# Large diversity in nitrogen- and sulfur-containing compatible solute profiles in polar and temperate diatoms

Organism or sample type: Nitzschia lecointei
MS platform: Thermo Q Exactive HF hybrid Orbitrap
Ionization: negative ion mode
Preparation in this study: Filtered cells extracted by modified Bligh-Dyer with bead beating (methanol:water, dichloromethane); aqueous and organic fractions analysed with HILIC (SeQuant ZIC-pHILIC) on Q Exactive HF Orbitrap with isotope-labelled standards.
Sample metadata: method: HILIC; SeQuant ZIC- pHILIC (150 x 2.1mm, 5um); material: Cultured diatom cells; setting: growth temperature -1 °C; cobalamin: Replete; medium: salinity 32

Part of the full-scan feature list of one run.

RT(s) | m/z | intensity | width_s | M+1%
98 | 61.987 | 5.1e6 | 12 | -
100 | 566.389 | 2.4e6 | 6 | 39
100 | 477.305 | 2.2e6 | 6 | 32
100 | 325.185 | 8.4e5 | 8 | 20
101 | 311.169 | 1.3e6 | 7 | 21
101 | 297.153 | 8.6e5 | 6 | 21
102 | 61.001 | 1.3e6 | 35 | -
104 | 106.040 | 5.1e6 | 4 | -
104 | 107.035 | 9.8e5 | 4 | -
104 | 91.029 | 7.2e5 | 4 | -
106 | 275.202 | 1.3e6 | 5 | -
107 | 315.197 | 3.3e6 | 6 | 22
107 | 665.395 | 1.9e6 | 7 | 38
107 | 251.202 | 8.4e5 | 6 | 18
108 | 249.186 | 6.9e6 | 6 | 16
109 | 247.170 | 7.8e7 | 6 | 17
109 | 317.213 | 4.1e6 | 6 | 23
109 | 162.982 | 1.1e6 | 6 | -
109 | 118.992 | 7.8e5 | 5 | -
110 | 60.983 | 1.2e6 | 11 | -
110 | 333.208 | 1.0e7 | 6 | 20
110 | 83.024 | 2.1e6 | 5 | -
110 | 109.040 | 1.1e6 | 5 | -
111 | 199.170 | 1.3e7 | 6 | 13
112 | 575.254 | 4.7e6 | 7 | 30
113 | 337.239 | 3.4e6 | 9 | 26
113 | 349.203 | 2.0e6 | 11 | 21
116 | 171.138 | 1.5e6 | 11 | 12
116 | 311.187 | 1.4e6 | 6 | 17
117 | 355.250 | 8.4e5 | 8 | 35
119 | 172.138 | 2.3e6 | 6 | 11
120 | 157.123 | 5.0e6 | 6 | 11
120 | 365.197 | 8.9e5 | 10 | -
122 | 60.983 | 1.1e6 | 15 | -
122 | 309.208 | 1.1e6 | 12 | 20
124 | 143.107 | 2.2e6 | 8 | 9
125 | 60.967 | 8.4e5 | 10 | -
127 | 61.996 | 9.3e5 | 494 | -
128 | 61.987 | 4.6e6 | 7 | -
128 | 223.134 | 1.1e6 | 6 | 16
128 | 351.218 | 7.6e5 | 8 | -
130 | 60.983 | 1.2e6 | 16 | -
132 | 129.091 | 1.2e6 | 6 | -
134 | 61.000 | 1.3e6 | 19 | -
134 | 201.149 | 1.1e6 | 6 | 13
136 | 61.987 | 4.7e6 | 9 | -
139 | 60.967 | 7.3e5 | 6 | -
140 | 106.040 | 4.8e6 | 7 | -
140 | 107.035 | 9.8e5 | 6 | -
140 | 132.056 | 7.6e5 | 8 | -
142 | 83.024 | 1.5e6 | 7 | -
143 | 61.000 | 1.3e6 | 47 | -
143 | 61.987 | 4.9e6 | 6 | -
144 | 115.075 | 2.6e6 | 6 | 6
147 | 318.102 | 8.7e5 | 6 | 11
150 | 107.035 | 1.2e6 | 5 | -
150 | 60.983 | 1.1e6 | 14 | -
150 | 132.056 | 8.8e5 | 6 | -
152 | 61.987 | 5.3e6 | 14 | -
155 | 106.040 | 9.0e6 | 6 | 6
155 | 83.024 | 1.8e6 | 5 | -
155 | 107.035 | 1.7e6 | 6 | -
155 | 109.040 | 1.3e6 | 4 | -
155 | 91.029 | 1.1e6 | 4 | -
155 | 82.040 | 1.0e6 | 4 | -
155 | 132.056 | 9.6e5 | 6 | -
155 | 65.013 | 9.1e5 | 9 | -
157 | 60.983 | 1.2e6 | 9 | -
158 | 124.990 | 1.5e6 | 7 | -
158 | 96.959 | 1.1e6 | 7 | -
158 | 193.087 | 8.8e5 | 8 | 17
161 | 91.021 | 7.3e6 | 5 | -
161 | 101.060 | 3.0e6 | 4 | -
161 | 237.125 | 8.4e5 | 6 | 21
161 | 74.990 | 8.4e5 | 5 | -
162 | 121.028 | 1.8e7 | 4 | 7
162 | 209.045 | 3.9e6 | 4 | -
162 | 318.102 | 3.7e6 | 4 | 12
162 | 645.314 | 3.0e6 | 4 | 37
162 | 357.062 | 1.9e6 | 3 | -
162 | 178.027 | 1.8e6 | 4 | -
162 | 172.061 | 1.5e6 | 4 | -
162 | 129.055 | 7.9e5 | 4 | -
165 | 61.115 | 8.2e5 | 25 | -
166 | 60.983 | 1.2e6 | 18 | -
166 | 132.056 | 8.6e5 | 6 | -
168 | 106.040 | 6.5e6 | 6 | -
168 | 116.927 | 2.3e6 | 41 | -
168 | 107.035 | 1.7e6 | 6 | -
168 | 82.040 | 7.5e5 | 4 | -
169 | 61.987 | 5.0e6 | 15 | -
169 | 61.001 | 1.3e6 | 34 | -
179 | 60.983 | 1.1e6 | 11 | -
186 | 166.054 | 1.3e6 | 470 | -
190 | 106.040 | 3.7e6 | 4 | -
192 | 61.987 | 5.0e6 | 6 | -
192 | 60.008 | 2.0e6 | 172 | -
192 | 116.927 | 1.8e6 | 10 | -
193 | 107.035 | 1.4e6 | 8 | -
194 | 60.983 | 1.1e6 | 5 | -
195 | 83.024 | 1.6e6 | 9 | -
196 | 106.040 | 6.2e6 | 7 | 5
196 | 109.040 | 9.2e5 | 10 | -
196 | 91.029 | 8.7e5 | 8 | -
196 | 82.040 | 8.0e5 | 8 | -
200 | 61.001 | 1.2e6 | 11 | -
203 | 60.983 | 1.2e6 | 11 | -
205 | 61.987 | 4.9e6 | 7 | -
206 | 116.927 | 1.6e6 | 4 | -
207 | 82.953 | 1.3e6 | 22 | -
207 | 60.983 | 1.1e6 | 9 | -
208 | 249.977 | 8.9e5 | 416 | -
212 | 61.987 | 4.8e6 | 10 | -
213 | 106.040 | 5.8e6 | 6 | -
215 | 61.000 | 1.1e6 | 29 | -
217 | 60.983 | 1.2e6 | 9 | -
222 | 61.987 | 4.6e6 | 9 | -
230 | 106.040 | 4.4e6 | 3 | -
230 | 107.035 | 1.0e6 | 5 | -
231 | 248.973 | 4.0e7 | 525 | -
231 | 116.927 | 2.1e6 | 24 | -
233 | 61.000 | 1.2e6 | 31 | -
235 | 106.040 | 7.0e6 | 4 | -
235 | 83.024 | 1.4e6 | 6 | -
235 | 107.035 | 1.2e6 | 4 | -
235 | 109.040 | 1.2e6 | 4 | -
235 | 82.040 | 9.9e5 | 5 | -
235 | 91.029 | 9.5e5 | 4 | -
242 | 209.949 | 9.5e6 | 25 | 13
242 | 63.991 | 9.3e5 | 18 | -
242 | 248.894 | 8.1e5 | 15 | -
244 | 146.965 | 2.1e6 | 27 | -
245 | 61.987 | 1.2e8 | 18 | 0
245 | 161.913 | 8.8e5 | 18 | -
246 | 60.983 | 1.2e6 | 17 | -
257 | 60.983 | 1.1e6 | 6 | -
262 | 61.001 | 1.2e6 | 21 | -
263 | 106.040 | 1.1e7 | 4 | 7
263 | 107.035 | 1.9e6 | 4 | -
263 | 132.056 | 1.8e6 | 4 | -
263 | 120.056 | 1.1e6 | 4 | -
263 | 109.040 | 1.0e6 | 14 | -
263 | 91.029 | 9.9e5 | 5 | -
263 | 130.040 | 9.0e5 | 6 | -
263 | 121.051 | 7.5e5 | 6 | -
263 | 145.051 | 7.4e5 | 6 | -
263 | 105.045 | 7.2e5 | 4 | -
264 | 61.002 | 8.3e5 | 4 | -
267 | 60.983 | 1.2e6 | 8 | -
269 | 83.024 | 1.3e6 | 14 | -
270 | 60.983 | 1.1e6 | 7 | -
271 | 179.087 | 2.6e6 | 39 | -
273 | 116.927 | 1.0e6 | 41 | -
279 | 61.000 | 1.2e6 | 22 | -
281 | 76.969 | 8.5e5 | 259 | -
285 | 61.987 | 5.5e6 | 16 | -
290 | 60.983 | 1.3e6 | 15 | -
292 | 116.927 | 1.4e6 | 117 | -
294 | 61.000 | 1.2e6 | 24 | -
295 | 60.967 | 8.9e5 | 7 | -
302 | 106.040 | 5.2e6 | 19 | -
302 | 60.983 | 1.1e6 | 11 | -
302 | 107.035 | 1.1e6 | 11 | -
306 | 132.056 | 7.7e5 | 7 | -
308 | 60.983 | 1.1e6 | 6 | -
309 | 61.987 | 5.0e6 | 8 | -
315 | 61.001 | 1.0e6 | 6 | -
318 | 61.987 | 5.1e6 | 6 | -
318 | 61.001 | 1.2e6 | 63 | -
320 | 60.983 | 1.1e6 | 12 | -
321 | 60.983 | 1.2e6 | 23 | -
323 | 106.040 | 7.4e6 | 6 | -
323 | 107.035 | 1.3e6 | 6 | -
324 | 76.969 | 9.5e5 | 75 | -
326 | 132.056 | 1.0e6 | 6 | -
328 | 134.046 | 9.9e5 | 20 | -
330 | 61.115 | 7.6e5 | 19 | -
334 | 106.040 | 1.0e7 | 4 | 4
334 | 83.024 | 2.3e6 | 4 | -
334 | 107.035 | 2.2e6 | 6 | -
334 | 109.040 | 1.7e6 | 4 | -
334 | 82.040 | 1.5e6 | 4 | -
334 | 91.029 | 1.4e6 | 4 | -
334 | 132.056 | 1.0e6 | 7 | -
334 | 92.024 | 9.6e5 | 5 | -
334 | 145.051 | 9.1e5 | 6 | -
340 | 61.987 | 5.0e6 | 6 | -
340 | 60.983 | 8.0e5 | 7 | -
345 | 106.040 | 8.2e6 | 6 | 6
345 | 107.035 | 1.6e6 | 6 | -
345 | 109.040 | 1.3e6 | 4 | -
345 | 91.029 | 1.1e6 | 4 | -
345 | 82.040 | 9.7e5 | 4 | -
345 | 132.056 | 8.9e5 | 6 | -
345 | 65.013 | 8.9e5 | 5 | -
345 | 92.024 | 7.4e5 | 4 | -
350 | 60.967 | 8.5e5 | 7 | -
353 | 60.983 | 1.1e6 | 19 | -
354 | 132.056 | 7.7e5 | 5 | -
356 | 61.115 | 7.6e5 | 21 | -
